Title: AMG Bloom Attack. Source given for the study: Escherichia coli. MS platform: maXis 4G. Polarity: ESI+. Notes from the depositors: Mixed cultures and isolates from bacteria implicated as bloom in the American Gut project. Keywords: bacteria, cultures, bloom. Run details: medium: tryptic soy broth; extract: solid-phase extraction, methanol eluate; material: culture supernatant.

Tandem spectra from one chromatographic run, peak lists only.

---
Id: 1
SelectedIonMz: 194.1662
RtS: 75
mz_array: [194.1670, 178.1409, 177.1397, 149.1081, 148.1029, 147.0923, 139.0865, 136.1129, 135.0920, 133.0778, 123.0911, 122.0839, 121.0756, 120.0802]
intensity_array: [89, 13, 100, 2, 3, 7, 11, 3, 15, 6, 7, 34, 15, 3]

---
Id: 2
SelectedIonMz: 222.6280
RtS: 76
mz_array: [201.1270, 200.1203, 178.1457, 174.1317, 173.1278, 157.1386, 151.0882, 136.0915, 130.0497, 116.0937, 115.0895, 103.0528, 86.0963, 84.0440]
intensity_array: [30, 9, 7, 8, 65, 9, 7, 14, 100, 7, 19, 8, 13, 83]

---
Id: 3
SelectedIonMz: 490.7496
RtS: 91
mz_array: [488.2556, 361.6935, 361.1915, 360.6906, 341.1816, 261.1243, 245.1315, 244.1320, 217.1352, 129.1028, 120.0804, 116.0708, 110.0712, 84.0807]
intensity_array: [5, 9, 44, 100, 4, 6, 5, 7, 3, 9, 4, 15, 10, 3]

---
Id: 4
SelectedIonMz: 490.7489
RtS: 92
mz_array: [488.2550, 361.6923, 361.1923, 360.6901, 341.1856, 261.1259, 245.1311, 244.1302, 147.0769, 129.1026, 120.0806, 116.0707, 110.0713, 84.0808]
intensity_array: [5, 9, 40, 100, 5, 5, 6, 8, 3, 9, 4, 12, 9, 4]

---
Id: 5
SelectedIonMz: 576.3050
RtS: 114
mz_array: [576.3034, 428.2166, 420.2239, 419.7228, 363.1799, 331.1644, 315.1764, 314.1727, 266.1267, 235.1209, 217.1208, 155.0930, 120.0817, 110.0714]
intensity_array: [46, 16, 14, 26, 16, 15, 17, 100, 30, 21, 40, 26, 14, 33]

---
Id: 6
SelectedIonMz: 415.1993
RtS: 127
mz_array: [407.2075, 282.1518, 244.1427, 239.1028, 227.1157, 213.1244, 209.1012, 137.0784, 136.0759, 128.1061, 119.0493, 110.0715, 91.0541, 86.0977]
intensity_array: [11, 7, 12, 8, 29, 11, 6, 8, 100, 7, 9, 8, 7, 7]

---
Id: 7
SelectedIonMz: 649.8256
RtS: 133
mz_array: [649.8242, 542.2676, 541.7685, 493.7435, 493.2416, 413.1632, 363.1817, 349.1656, 315.1764, 314.1734, 285.1029, 235.1203, 221.1062, 217.1198]
intensity_array: [83, 10, 11, 12, 23, 15, 12, 12, 16, 100, 17, 13, 19, 36]

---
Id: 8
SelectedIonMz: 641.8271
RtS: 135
mz_array: [641.8270, 533.7700, 485.7453, 485.2441, 397.1699, 363.1819, 315.1762, 314.1735, 269.1094, 266.1271, 235.1208, 217.1199, 166.0625, 110.0715]
intensity_array: [73, 12, 9, 18, 24, 13, 15, 100, 38, 11, 19, 39, 14, 14]

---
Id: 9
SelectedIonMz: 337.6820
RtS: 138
mz_array: [268.1676, 261.1259, 245.1345, 244.1309, 234.1329, 233.1303, 227.1042, 171.1136, 147.0771, 144.1213, 143.1185, 136.0763, 130.0504, 84.0443]
intensity_array: [4, 13, 10, 100, 2, 19, 12, 17, 18, 4, 72, 12, 16, 6]

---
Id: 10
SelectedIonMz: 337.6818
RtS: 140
mz_array: [268.1674, 261.1263, 245.1345, 244.1308, 233.1299, 227.1044, 171.1140, 147.0768, 144.1206, 143.1187, 136.0762, 130.0503, 120.0814, 84.0440]
intensity_array: [5, 16, 10, 100, 22, 14, 17, 23, 5, 82, 15, 20, 7, 10]

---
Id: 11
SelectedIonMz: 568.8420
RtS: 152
mz_array: [468.2501, 339.2049, 329.1840, 231.1183, 230.1153, 226.1206, 213.0884, 198.1256, 197.1300, 133.0613, 129.1030, 115.0867, 86.0963, 84.0805]
intensity_array: [5, 7, 3, 11, 100, 20, 8, 7, 3, 4, 7, 4, 4, 3]

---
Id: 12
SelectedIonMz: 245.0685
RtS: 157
mz_array: [245.0685, 217.0801, 172.0701, 155.0382, 154.0361, 153.0280, 137.0372, 131.0140, 126.0482, 125.0400, 121.0532, 120.0509, 103.0284, 98.0351]
intensity_array: [100, 10, 5, 2, 39, 6, 1, 1, 2, 2, 4, 52, 1, 10]

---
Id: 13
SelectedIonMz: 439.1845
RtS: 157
mz_array: [439.1851, 327.1289, 326.1281, 325.1531, 324.1490, 229.0986, 213.1075, 212.0941, 211.0921, 184.1070, 183.1040, 116.0418, 98.0350, 86.0749]
intensity_array: [78, 6, 39, 10, 64, 48, 7, 10, 100, 5, 64, 23, 8, 46]

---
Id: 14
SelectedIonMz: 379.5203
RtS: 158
mz_array: [344.0108, 268.0323, 245.0074, 229.0049, 226.9896, 217.0258, 199.0087, 183.0221, 171.0279, 143.0467, 120.0210, 118.0274, 102.0037, 84.0019]
intensity_array: [79, 49, 82, 43, 65, 98, 27, 21, 53, 67, 69, 100, 57, 25]

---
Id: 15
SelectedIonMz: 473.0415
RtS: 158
mz_array: [473.0406, 377.0420, 376.0367, 342.0124, 246.0100, 245.0065, 231.0471, 230.0437, 229.0411, 218.0276, 217.0259, 183.0576, 120.0209]
intensity_array: [7, 1, 6, 1, 2, 11, 1, 11, 100, 2, 16, 2, 5]

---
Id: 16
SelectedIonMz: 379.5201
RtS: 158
mz_array: [344.0111, 326.0114, 268.0338, 245.0075, 229.0046, 226.9902, 217.0261, 199.0096, 171.0275, 143.0471, 120.0207, 118.0272, 102.0037, 84.0018]
intensity_array: [89, 20, 52, 84, 31, 60, 87, 29, 58, 65, 37, 100, 51, 23]

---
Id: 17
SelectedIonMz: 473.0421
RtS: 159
mz_array: [473.0424, 377.0377, 376.0388, 342.0136, 263.0076, 246.0113, 245.0074, 230.0442, 229.0415, 218.0283, 217.0259, 183.0598, 120.0209, 86.0526]
intensity_array: [9, 1, 7, 1, 2, 2, 14, 13, 100, 3, 16, 2, 6, 2]

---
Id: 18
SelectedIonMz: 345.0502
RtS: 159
mz_array: [252.0292, 251.0271, 234.0088, 230.0441, 229.0413, 223.0451, 183.0581, 178.0460, 165.9796, 137.9968, 116.0129, 110.0163, 92.9992, 86.0533]
intensity_array: [9, 68, 6, 6, 49, 42, 7, 34, 10, 8, 41, 100, 6, 21]

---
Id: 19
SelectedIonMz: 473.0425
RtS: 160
mz_array: [473.0434, 377.0421, 376.0371, 263.0083, 245.0064, 230.0447, 229.0412, 218.0307, 217.0255, 211.0397, 183.0567, 120.0216, 116.0128, 86.0540]
intensity_array: [7, 2, 9, 2, 11, 8, 100, 2, 15, 3, 2, 8, 3, 5]

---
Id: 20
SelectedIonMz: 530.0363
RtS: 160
mz_array: [530.0362, 399.0056, 377.0397, 376.0376, 303.0032, 302.0007, 283.9988, 274.0198, 230.0440, 229.0419, 156.0068, 155.0044, 127.0233, 120.0209]
intensity_array: [18, 6, 3, 11, 3, 15, 4, 5, 17, 100, 2, 29, 24, 7]

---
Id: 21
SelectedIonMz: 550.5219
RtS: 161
mz_array: [365.0391, 337.0577, 263.0100, 245.0075, 235.0282, 231.0023, 230.0001, 217.0265, 212.9817, 183.0594, 155.0048, 136.0083, 132.9948, 127.0231]
intensity_array: [19, 13, 8, 10, 19, 12, 100, 15, 10, 10, 21, 32, 5, 5]

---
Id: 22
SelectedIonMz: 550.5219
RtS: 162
mz_array: [365.0389, 337.0581, 263.0095, 245.0087, 235.0277, 231.0032, 230.0004, 217.0267, 212.9825, 183.0591, 155.0049, 136.0085, 127.0235, 120.0214]
intensity_array: [17, 13, 8, 8, 15, 11, 100, 14, 8, 8, 17, 27, 6, 5]

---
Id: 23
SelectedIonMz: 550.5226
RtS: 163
mz_array: [365.0395, 337.0585, 263.0098, 252.0099, 245.0077, 235.0285, 231.0034, 230.0008, 217.0270, 212.9823, 183.0588, 155.0051, 136.0085, 132.9946]
intensity_array: [18, 12, 9, 4, 8, 16, 12, 100, 11, 8, 8, 13, 22, 4]

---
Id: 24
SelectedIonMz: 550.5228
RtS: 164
mz_array: [365.0407, 337.0581, 263.0100, 245.0089, 235.0289, 231.0018, 230.0009, 217.0271, 212.9823, 183.0603, 155.0049, 136.0089, 127.0235, 120.0216]
intensity_array: [19, 13, 8, 8, 15, 9, 100, 15, 9, 10, 16, 26, 4, 5]

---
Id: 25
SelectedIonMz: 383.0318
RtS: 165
mz_array: [368.0765, 300.0119, 299.0048, 275.0186, 256.0374, 255.0354, 247.0414, 136.0206, 134.0054, 117.0148, 116.0129, 110.0162, 86.0548, 84.0031]
intensity_array: [9, 10, 30, 14, 8, 41, 8, 8, 26, 14, 100, 7, 25, 11]

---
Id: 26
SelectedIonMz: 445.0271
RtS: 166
mz_array: [399.0078, 383.0406, 286.0361, 263.0119, 245.0084, 235.0291, 229.0427, 217.0269, 155.0045, 137.0113, 136.0090, 127.0247, 120.0213, 116.0139]
intensity_array: [25, 59, 15, 18, 21, 55, 67, 28, 14, 12, 100, 12, 16, 13]

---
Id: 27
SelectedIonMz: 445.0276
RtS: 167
mz_array: [399.0091, 384.0457, 383.0417, 286.0365, 263.0095, 245.0079, 235.0295, 229.0437, 217.0276, 155.0056, 137.0119, 136.0089, 127.0243, 120.0215]
intensity_array: [37, 15, 62, 15, 18, 27, 68, 67, 31, 21, 12, 100, 14, 16]

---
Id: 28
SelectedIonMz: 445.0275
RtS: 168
mz_array: [399.0089, 384.0437, 383.0419, 286.0363, 263.0093, 245.0092, 235.0292, 230.0468, 229.0431, 217.0273, 155.0054, 136.0089, 127.0249, 120.0222]
intensity_array: [33, 10, 62, 14, 16, 19, 54, 8, 60, 24, 17, 100, 12, 12]

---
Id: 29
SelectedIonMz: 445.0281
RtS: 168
mz_array: [399.0100, 384.0469, 383.0428, 286.0367, 263.0127, 245.0098, 235.0298, 229.0434, 217.0281, 155.0056, 136.0091, 127.0247, 120.0214, 86.0545]
intensity_array: [26, 10, 54, 13, 17, 22, 54, 52, 22, 17, 100, 8, 12, 8]

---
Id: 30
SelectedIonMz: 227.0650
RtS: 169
mz_array: [227.0647, 210.9936, 200.0852, 199.0836, 183.0676, 182.0660, 171.0345, 155.0866, 154.0851, 115.0356, 114.0344, 98.0479, 88.0727, 86.0537]
intensity_array: [100, 2, 3, 29, 2, 22, 2, 2, 16, 2, 8, 2, 2, 46]

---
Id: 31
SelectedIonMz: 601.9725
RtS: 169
mz_array: [486.9638, 459.9874, 458.9845, 360.0169, 339.9687, 263.0111, 246.0147, 245.0098, 229.0439, 218.0296, 217.0277, 166.9998, 120.0216, 116.0140]
intensity_array: [40, 15, 42, 93, 71, 14, 14, 60, 17, 14, 100, 26, 42, 58]

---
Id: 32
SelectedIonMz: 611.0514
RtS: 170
mz_array: [583.0413, 425.0593, 395.0745, 342.0152, 296.0521, 295.0462, 287.0113, 245.9976, 244.9947, 229.0439, 197.0328, 169.0514, 101.0211, 86.0541]
intensity_array: [14, 6, 8, 6, 12, 6, 6, 10, 100, 6, 16, 15, 6, 12]

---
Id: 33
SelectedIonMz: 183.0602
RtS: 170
mz_array: [183.0591, 167.0163, 163.9931, 159.8952, 158.0667, 157.0642, 156.0620, 154.9757, 154.0663, 129.0041, 126.9485, 98.9363, 85.0231]
intensity_array: [43, 6, 8, 3, 6, 11, 100, 6, 6, 4, 7, 25, 11]

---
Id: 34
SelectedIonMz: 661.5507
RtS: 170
mz_array: [583.0405, 496.0715, 397.0525, 298.0323, 245.9964, 244.9944, 244.0091, 229.0438, 199.0126, 197.0324, 171.0306, 169.0519, 120.0219, 86.0544]
intensity_array: [18, 14, 9, 13, 14, 100, 12, 9, 11, 10, 11, 8, 11, 15]

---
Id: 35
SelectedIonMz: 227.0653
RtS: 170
mz_array: [227.0647, 200.0868, 199.0835, 182.0649, 181.0168, 171.0309, 154.0848, 129.0378, 114.0351, 112.9838, 112.0583, 98.0493, 87.0552, 86.0535]
intensity_array: [100, 3, 8, 18, 5, 3, 12, 3, 11, 2, 2, 3, 3, 59]

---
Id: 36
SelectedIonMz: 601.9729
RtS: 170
mz_array: [486.9656, 458.9835, 361.0179, 360.0170, 340.9702, 339.9683, 263.0119, 245.0085, 229.0431, 217.0284, 167.0003, 159.9740, 120.0221, 116.0139]
intensity_array: [30, 39, 19, 100, 14, 66, 17, 49, 15, 71, 28, 17, 23, 47]

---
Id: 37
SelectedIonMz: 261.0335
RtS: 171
mz_array: [261.0342, 234.0560, 233.0514, 216.0333, 189.0491, 188.0508, 130.0022, 121.0259, 120.0223, 113.9857, 112.9778, 106.9978, 87.0577, 86.0542]
intensity_array: [66, 4, 18, 13, 3, 9, 4, 9, 100, 9, 6, 3, 4, 19]

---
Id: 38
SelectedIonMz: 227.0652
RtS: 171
mz_array: [227.0645, 201.0092, 199.0848, 183.0640, 182.0649, 181.0102, 154.1125, 154.0859, 114.0353, 112.9748, 98.0469, 87.0617, 86.0544, 82.0148]
intensity_array: [100, 3, 9, 4, 11, 7, 2, 18, 9, 3, 2, 3, 45, 3]

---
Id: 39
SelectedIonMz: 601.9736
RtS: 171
mz_array: [486.9669, 459.9841, 458.9815, 361.0178, 360.0186, 339.9679, 245.0081, 230.0030, 229.0423, 217.0290, 166.9992, 144.0319, 120.0218, 116.0141]
intensity_array: [29, 14, 28, 22, 100, 65, 42, 14, 23, 83, 25, 14, 23, 54]

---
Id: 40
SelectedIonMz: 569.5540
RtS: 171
mz_array: [360.0142, 358.0233, 342.0152, 244.9963, 230.0018, 229.0441, 217.0279, 213.0565, 195.0168, 183.0599, 171.0658, 120.0225, 116.0150, 86.0535]
intensity_array: [23, 41, 30, 100, 30, 36, 43, 37, 24, 31, 40, 50, 21, 47]

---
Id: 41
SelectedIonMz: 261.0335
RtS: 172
mz_array: [261.0335, 234.0409, 233.0526, 216.0375, 189.0536, 188.0534, 188.0170, 171.0221, 170.0209, 132.0163, 121.0242, 120.0223, 112.9798, 86.0551]
intensity_array: [82, 5, 20, 8, 5, 25, 5, 4, 4, 6, 7, 100, 9, 41]

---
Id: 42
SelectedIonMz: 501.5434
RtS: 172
mz_array: [399.0091, 384.0463, 383.0446, 286.0385, 245.0100, 230.0459, 229.0435, 217.0277, 213.0567, 185.0745, 155.0051, 136.0096, 120.0223, 86.0541]
intensity_array: [24, 15, 66, 18, 25, 16, 100, 31, 50, 73, 29, 74, 23, 53]

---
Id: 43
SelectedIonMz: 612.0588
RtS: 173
mz_array: [583.0429, 344.0161, 342.0156, 298.0690, 288.0128, 287.0121, 259.0295, 244.9959, 226.9932, 217.0289, 199.0479, 173.9818, 171.0662, 120.0225]
intensity_array: [28, 61, 16, 17, 18, 100, 42, 67, 23, 16, 55, 91, 27, 17]

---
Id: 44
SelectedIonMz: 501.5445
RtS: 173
mz_array: [407.9969, 399.0121, 383.0442, 286.0402, 245.0084, 230.0465, 229.0437, 217.0289, 213.0567, 185.0755, 155.0069, 136.0093, 120.0227, 86.0542]
intensity_array: [11, 15, 52, 13, 19, 11, 100, 28, 36, 46, 23, 53, 20, 46]

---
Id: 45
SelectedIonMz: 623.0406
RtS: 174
mz_array: [607.0226, 606.0214, 447.0093, 440.0370, 395.0040, 308.9958, 281.0148, 230.0467, 229.0443, 217.0296, 212.0012, 183.0611, 166.9993, 86.0536]
intensity_array: [6, 17, 5, 10, 15, 14, 20, 12, 100, 4, 17, 4, 4, 6]

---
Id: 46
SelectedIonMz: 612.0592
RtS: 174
mz_array: [583.0447, 455.0468, 344.0154, 287.0117, 259.0290, 244.9964, 229.0444, 217.0262, 199.0483, 197.0349, 173.9821, 171.0652, 120.0222, 86.0540]
intensity_array: [16, 13, 34, 52, 24, 46, 19, 15, 31, 16, 100, 14, 16, 14]

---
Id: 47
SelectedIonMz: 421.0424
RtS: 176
mz_array: [216.0379, 215.0354, 208.0146, 207.0132, 180.0344, 179.0320, 169.0511, 167.0370, 152.0526, 151.0501, 124.0511, 121.0173, 116.0120, 109.0237]
intensity_array: [8, 70, 9, 100, 2, 15, 3, 1, 6, 62, 2, 1, 2, 1]

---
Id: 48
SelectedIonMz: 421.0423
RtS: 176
mz_array: [217.0426, 216.0392, 215.0357, 208.0151, 207.0133, 179.0320, 169.0518, 152.0536, 151.0500, 137.0042, 136.0350, 116.0138]
intensity_array: [1, 8, 63, 9, 100, 10, 3, 2, 39, 1, 2, 2]

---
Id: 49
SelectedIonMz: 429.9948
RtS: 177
mz_array: [382.0119, 299.0323, 298.9612, 298.0289, 270.9780, 230.0477, 229.0440, 228.9875, 227.0404, 201.9590, 173.9752, 130.0021, 116.0115, 86.0533]
intensity_array: [6, 7, 26, 5, 8, 9, 100, 5, 6, 12, 39, 5, 6, 5]

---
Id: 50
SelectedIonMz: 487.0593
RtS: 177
mz_array: [487.0589, 375.0302, 374.0277, 274.0317, 273.0288, 272.0302, 245.0472, 229.0244, 216.0373, 215.0366, 189.0564, 188.0529, 132.0173, 120.0220]
intensity_array: [50, 7, 41, 10, 47, 7, 17, 16, 12, 100, 8, 66, 47, 10]

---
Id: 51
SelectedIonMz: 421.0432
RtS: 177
mz_array: [244.0311, 229.0436, 216.0403, 215.0350, 208.0146, 207.0139, 183.0604, 180.0334, 179.0309, 152.0566, 151.0504, 136.0374, 120.0228, 116.0144]
intensity_array: [5, 7, 4, 79, 15, 100, 6, 5, 16, 6, 88, 3, 4, 7]

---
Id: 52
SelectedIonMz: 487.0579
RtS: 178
mz_array: [487.0581, 374.0305, 274.0348, 273.0285, 272.0321, 245.0476, 229.0441, 229.0264, 216.0380, 215.0361, 188.0528, 132.0172, 120.0195, 116.0139]
intensity_array: [50, 31, 9, 37, 9, 21, 12, 12, 9, 100, 49, 42, 7, 8]

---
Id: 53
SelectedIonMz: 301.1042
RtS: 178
mz_array: [301.1022, 285.0988, 284.0712, 283.1060, 238.0386, 226.9738, 204.9846, 183.9776, 148.0428, 147.0404, 130.0244, 129.0365, 95.0458, 84.0405]
intensity_array: [100, 6, 7, 6, 5, 8, 5, 9, 8, 30, 30, 35, 6, 71]

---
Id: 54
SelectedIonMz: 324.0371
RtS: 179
mz_array: [324.0368, 208.0172, 207.0137, 180.0342, 179.0324, 177.9907, 167.0372, 151.0505, 151.0136, 150.0074, 138.0125, 137.0046, 121.0162, 109.0209]
intensity_array: [100, 4, 27, 4, 33, 3, 3, 16, 5, 7, 3, 17, 3, 2]

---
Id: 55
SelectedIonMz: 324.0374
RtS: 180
mz_array: [324.0376, 208.0192, 207.0138, 180.0363, 179.0325, 177.9873, 167.0377, 152.0218, 151.0509, 151.0140, 150.0070, 138.0144, 137.0047, 121.0176]
intensity_array: [100, 2, 25, 3, 23, 3, 2, 1, 10, 3, 5, 2, 6, 2]

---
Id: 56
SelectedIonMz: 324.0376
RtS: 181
mz_array: [324.0374, 292.9729, 207.0143, 180.0363, 179.0324, 178.0001, 167.0415, 152.0525, 151.0483, 151.0141, 150.0045, 137.0049, 121.0152, 120.0225]
intensity_array: [100, 5, 22, 4, 22, 12, 3, 4, 6, 5, 7, 15, 5, 8]

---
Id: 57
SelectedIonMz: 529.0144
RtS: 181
mz_array: [380.9840, 379.9798, 283.9759, 282.9732, 255.9941, 254.9912, 230.0466, 229.0458, 228.0129, 227.0099, 183.0617, 157.9863, 131.0038, 130.0027]
intensity_array: [2, 14, 11, 55, 18, 100, 3, 24, 12, 77, 2, 4, 2, 39]

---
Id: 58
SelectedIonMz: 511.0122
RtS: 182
mz_array: [380.9830, 379.9815, 283.9756, 282.9730, 255.9952, 254.9915, 245.0000, 230.0485, 229.0464, 228.0124, 227.0096, 157.9849, 131.0047, 130.0025]
intensity_array: [2, 7, 8, 42, 17, 100, 2, 2, 22, 7, 48, 2, 2, 29]

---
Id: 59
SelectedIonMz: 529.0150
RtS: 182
mz_array: [380.9807, 379.9807, 283.9754, 282.9731, 255.9929, 254.9918, 230.0459, 229.0460, 228.0124, 227.0098, 157.9844, 131.0069, 130.0026, 116.0164]
intensity_array: [4, 16, 12, 60, 16, 100, 4, 27, 11, 87, 4, 4, 44, 3]

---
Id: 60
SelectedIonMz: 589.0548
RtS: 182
mz_array: [346.9751, 327.0536, 326.0523, 318.9935, 264.0080, 236.0276, 229.0464, 219.0088, 184.9900, 183.9878, 162.9724, 151.9605, 150.9784, 86.0542]
intensity_array: [8, 19, 100, 9, 36, 45, 30, 21, 7, 31, 17, 12, 29, 7]

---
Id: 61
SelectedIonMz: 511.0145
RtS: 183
mz_array: [511.0132, 379.9844, 283.9743, 282.9742, 255.9955, 254.9921, 245.0001, 229.0456, 228.0118, 227.0101, 130.0014, 120.0241, 116.0153, 101.0247]
intensity_array: [3, 5, 11, 46, 18, 100, 12, 26, 9, 52, 20, 5, 7, 3]

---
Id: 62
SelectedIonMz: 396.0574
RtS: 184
mz_array: [353.0310, 325.0489, 280.0491, 279.0005, 229.0463, 223.0369, 222.9828, 213.0213, 212.0170, 194.9969, 185.0193, 183.0617, 154.0142, 126.0307]
intensity_array: [50, 17, 15, 10, 71, 25, 10, 13, 100, 13, 31, 10, 19, 28]

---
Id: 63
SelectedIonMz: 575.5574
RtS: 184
mz_array: [455.0519, 344.0214, 342.0176, 245.0114, 226.9937, 225.0521, 217.0312, 199.0120, 197.0696, 154.0141, 120.0235, 116.0153, 98.0499, 86.0550]
intensity_array: [29, 100, 35, 37, 60, 43, 35, 33, 44, 28, 71, 31, 28, 29]

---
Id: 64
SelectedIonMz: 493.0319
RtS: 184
mz_array: [493.0320, 447.0500, 376.0082, 348.0280, 280.0068, 279.0018, 269.0228, 251.0211, 229.0448, 223.0378, 215.0359, 195.0273, 194.0251, 124.0166]
intensity_array: [26, 21, 34, 25, 15, 96, 19, 8, 16, 61, 21, 10, 100, 8]

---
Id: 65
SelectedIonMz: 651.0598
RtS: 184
mz_array: [440.0402, 408.0552, 310.0387, 309.0339, 245.0153, 244.0136, 229.0450, 226.9944, 215.0383, 212.9847, 211.0447, 147.0067, 129.9881, 86.0554]
intensity_array: [5, 5, 4, 9, 11, 100, 5, 5, 3, 3, 4, 14, 5, 3]

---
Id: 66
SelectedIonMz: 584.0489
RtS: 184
mz_array: [360.0209, 356.0056, 344.0190, 326.0504, 258.9955, 232.0192, 231.0146, 229.0464, 211.0451, 183.0630, 163.9676, 145.9639, 120.0233, 116.0147]
intensity_array: [41, 35, 30, 85, 45, 24, 100, 44, 64, 54, 45, 44, 25, 49]

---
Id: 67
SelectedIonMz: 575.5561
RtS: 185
mz_array: [344.0207, 342.0177, 245.0045, 230.0053, 229.0461, 226.9937, 217.0295, 197.0696, 120.0234, 116.0140, 110.0188, 98.0496, 86.0541, 84.0032]
intensity_array: [100, 46, 37, 45, 41, 38, 39, 52, 53, 57, 35, 39, 47, 35]

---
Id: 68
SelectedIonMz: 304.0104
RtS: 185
mz_array: [304.0092, 286.0087, 258.0273, 234.0384, 230.9835, 229.9731, 192.0118, 188.0563, 183.9878, 170.9861, 169.9787, 119.0122, 114.9976, 86.0557]
intensity_array: [39, 60, 12, 18, 11, 100, 13, 18, 9, 15, 13, 9, 9, 9]

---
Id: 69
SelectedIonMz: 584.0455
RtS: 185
mz_array: [360.0194, 356.0034, 344.0201, 326.0535, 258.9978, 231.0138, 230.0024, 229.0484, 211.0450, 183.0652, 163.9686, 145.9664, 116.0165, 86.0551]
intensity_array: [65, 56, 26, 77, 60, 100, 20, 31, 37, 38, 57, 45, 40, 23]

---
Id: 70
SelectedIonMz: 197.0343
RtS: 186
mz_array: [197.0340, 169.0524, 154.0006, 149.0365, 139.0128, 137.0383, 127.0300, 124.0532, 123.0327, 122.0370, 121.0211, 120.0146, 99.9979, 98.0139]
intensity_array: [100, 11, 10, 11, 3, 3, 3, 3, 28, 4, 3, 3, 3, 5]

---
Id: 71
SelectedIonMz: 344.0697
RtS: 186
mz_array: [344.0695, 275.0268, 274.0268, 229.0485, 228.0466, 215.0381, 212.9894, 211.9884, 202.0047, 183.0280, 172.0051, 116.0129, 86.0545, 84.0414]
intensity_array: [100, 10, 15, 19, 5, 7, 8, 5, 6, 6, 11, 9, 10, 7]

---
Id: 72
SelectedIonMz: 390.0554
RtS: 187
mz_array: [390.0551, 278.0262, 277.0241, 273.0301, 245.0507, 231.0391, 189.0584, 188.0543, 132.0180, 130.0027, 120.0233, 118.0079, 105.0203, 86.0550]
intensity_array: [59, 14, 100, 32, 15, 6, 10, 84, 48, 8, 22, 5, 7, 8]

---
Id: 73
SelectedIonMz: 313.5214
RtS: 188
mz_array: [301.9915, 300.9873, 274.0080, 273.0069, 205.9590, 187.9548, 183.0639, 178.9788, 177.9772, 159.9748, 131.9946, 117.0174, 116.0154, 86.0559]
intensity_array: [5, 53, 15, 100, 47, 7, 6, 12, 91, 11, 6, 5, 78, 22]

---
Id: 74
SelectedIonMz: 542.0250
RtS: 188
mz_array: [263.0101, 260.9932, 245.0078, 233.0240, 229.0473, 217.0305, 215.0408, 215.0202, 212.9866, 183.0617, 155.0079, 136.0103, 116.0148, 86.0555]
intensity_array: [34, 27, 33, 43, 100, 53, 56, 26, 38, 70, 54, 73, 86, 64]

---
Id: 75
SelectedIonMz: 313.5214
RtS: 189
mz_array: [301.9932, 300.9887, 274.0083, 273.0068, 206.9615, 205.9587, 187.9570, 183.0644, 178.9780, 177.9773, 159.9763, 131.9944, 116.0153, 86.0560]
intensity_array: [6, 66, 13, 100, 8, 54, 8, 6, 7, 74, 10, 6, 80, 22]

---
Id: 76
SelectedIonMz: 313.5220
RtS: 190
mz_array: [301.9891, 300.9878, 274.0089, 273.0063, 206.9631, 205.9589, 204.9756, 187.9560, 183.0646, 178.9786, 177.9766, 159.9748, 116.0158, 86.0555]
intensity_array: [8, 60, 15, 100, 5, 43, 5, 8, 6, 5, 55, 9, 97, 21]

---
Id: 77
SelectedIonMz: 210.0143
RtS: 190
mz_array: [182.0323, 164.0304, 154.0011, 146.0244, 136.0482, 134.0211, 125.9929, 122.0051, 114.0368, 107.9926, 98.0167, 94.0208, 86.0555, 80.0119]
intensity_array: [100, 43, 31, 18, 39, 16, 19, 17, 27, 29, 16, 31, 39, 16]

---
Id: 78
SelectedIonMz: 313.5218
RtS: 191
mz_array: [300.9874, 295.0874, 274.0088, 273.0074, 205.9581, 204.9784, 187.9575, 183.0613, 178.9788, 177.9772, 159.9733, 131.9911, 116.0153, 86.0550]
intensity_array: [60, 5, 22, 100, 32, 6, 11, 6, 12, 79, 9, 6, 73, 19]

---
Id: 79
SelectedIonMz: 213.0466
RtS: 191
mz_array: [213.0454, 200.9926, 188.1614, 184.0663, 182.9705, 168.0045, 166.0307, 155.0052, 154.9690, 149.9898, 143.9324, 139.0407, 98.9984, 97.0184]
intensity_array: [100, 2, 2, 2, 2, 1, 2, 3, 1, 2, 3, 2, 1, 2]

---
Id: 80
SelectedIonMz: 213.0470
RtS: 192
mz_array: [213.0472, 211.0361, 192.0030, 189.9889, 183.0161, 169.0822, 154.9952, 140.0722, 129.9767, 129.0393, 98.0094, 88.9114, 87.0578, 86.0555]
intensity_array: [100, 2, 2, 2, 2, 2, 1, 1, 2, 1, 1, 2, 2, 3]

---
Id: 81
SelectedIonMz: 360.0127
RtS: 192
mz_array: [360.0132, 300.0179, 296.0255, 282.0178, 270.0225, 258.0302, 254.0362, 182.0122, 170.0144, 169.0096, 168.0028, 166.9950, 156.0074, 102.9911]
intensity_array: [100, 66, 19, 34, 47, 29, 13, 19, 15, 14, 31, 20, 29, 35]

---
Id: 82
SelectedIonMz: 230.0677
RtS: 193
mz_array: [218.9745, 212.0635, 205.0424, 184.0839, 181.0072, 169.0440, 133.0422, 132.0393, 125.0111, 118.0270, 100.0356, 99.0338, 87.0580, 86.0558]
intensity_array: [2, 2, 2, 7, 5, 2, 2, 100, 4, 2, 4, 21, 5, 67]

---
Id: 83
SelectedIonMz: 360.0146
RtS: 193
mz_array: [360.0121, 314.0286, 300.0197, 282.0167, 270.0249, 254.0389, 213.9882, 181.0050, 179.9978, 169.0083, 156.0080, 154.9992, 116.0161, 102.9910]
intensity_array: [100, 23, 81, 69, 86, 25, 22, 26, 37, 24, 71, 27, 22, 39]

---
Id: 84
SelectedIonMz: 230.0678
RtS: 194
mz_array: [230.0678, 211.9988, 185.0851, 184.0846, 183.9946, 181.1643, 181.0133, 179.0035, 133.0377, 132.0402, 125.0137, 99.0339, 86.0559, 83.0472]
intensity_array: [3, 2, 2, 13, 2, 2, 12, 2, 3, 100, 3, 16, 66, 2]

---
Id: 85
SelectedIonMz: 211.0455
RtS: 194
mz_array: [211.0451, 187.9765, 185.0850, 183.0626, 166.0442, 164.0295, 154.0588, 154.0027, 152.9969, 138.9814, 114.0372, 98.0142, 95.0286, 86.0567]
intensity_array: [100, 3, 3, 5, 5, 6, 3, 10, 3, 3, 7, 5, 3, 21]

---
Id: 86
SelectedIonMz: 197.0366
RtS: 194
mz_array: [197.0370, 190.9054, 175.9898, 170.9897, 169.0540, 154.0020, 153.0707, 142.9014, 141.0649, 140.0111, 124.0560, 114.9044, 109.0508, 98.0159]
intensity_array: [100, 2, 2, 2, 13, 7, 2, 2, 4, 2, 7, 2, 2, 4]

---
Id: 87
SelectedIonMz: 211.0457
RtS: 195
mz_array: [211.0457, 198.9781, 183.0660, 168.0758, 158.0259, 154.0018, 138.0621, 137.0058, 125.9290, 114.0362, 113.0148, 98.0138, 87.0634, 86.0568]
intensity_array: [100, 2, 5, 2, 2, 8, 3, 3, 3, 4, 2, 9, 2, 20]

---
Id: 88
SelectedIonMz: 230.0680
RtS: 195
mz_array: [215.0795, 212.0643, 210.0369, 206.9762, 182.0661, 181.0148, 170.0168, 141.9541, 137.0408, 132.0411, 110.0435, 108.0194, 99.0363, 86.0547]
intensity_array: [8, 11, 9, 7, 11, 44, 8, 7, 9, 100, 9, 9, 10, 77]

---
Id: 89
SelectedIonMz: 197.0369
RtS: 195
mz_array: [197.0375, 193.9916, 169.0565, 166.9771, 155.0019, 153.9992, 153.9699, 149.0348, 141.0709, 127.0259, 124.0538, 120.0233, 98.0135, 84.0040]
intensity_array: [100, 5, 8, 5, 4, 17, 4, 4, 7, 4, 25, 5, 17, 5]

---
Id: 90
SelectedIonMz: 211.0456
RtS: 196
mz_array: [211.0455, 199.9839, 194.8926, 194.0287, 183.0653, 182.0302, 160.9689, 154.0002, 138.0663, 114.0350, 110.0524, 98.0101, 86.0562, 84.0440]
intensity_array: [100, 1, 1, 2, 3, 2, 2, 3, 3, 2, 2, 8, 11, 2]

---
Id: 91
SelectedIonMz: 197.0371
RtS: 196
mz_array: [197.0351, 180.0138, 179.0332, 176.8902, 169.0517, 169.0080, 153.9990, 152.9870, 141.0731, 138.0145, 124.9741, 113.0219, 100.0280, 98.0121]
intensity_array: [100, 7, 4, 4, 22, 4, 10, 4, 13, 4, 5, 4, 4, 11]
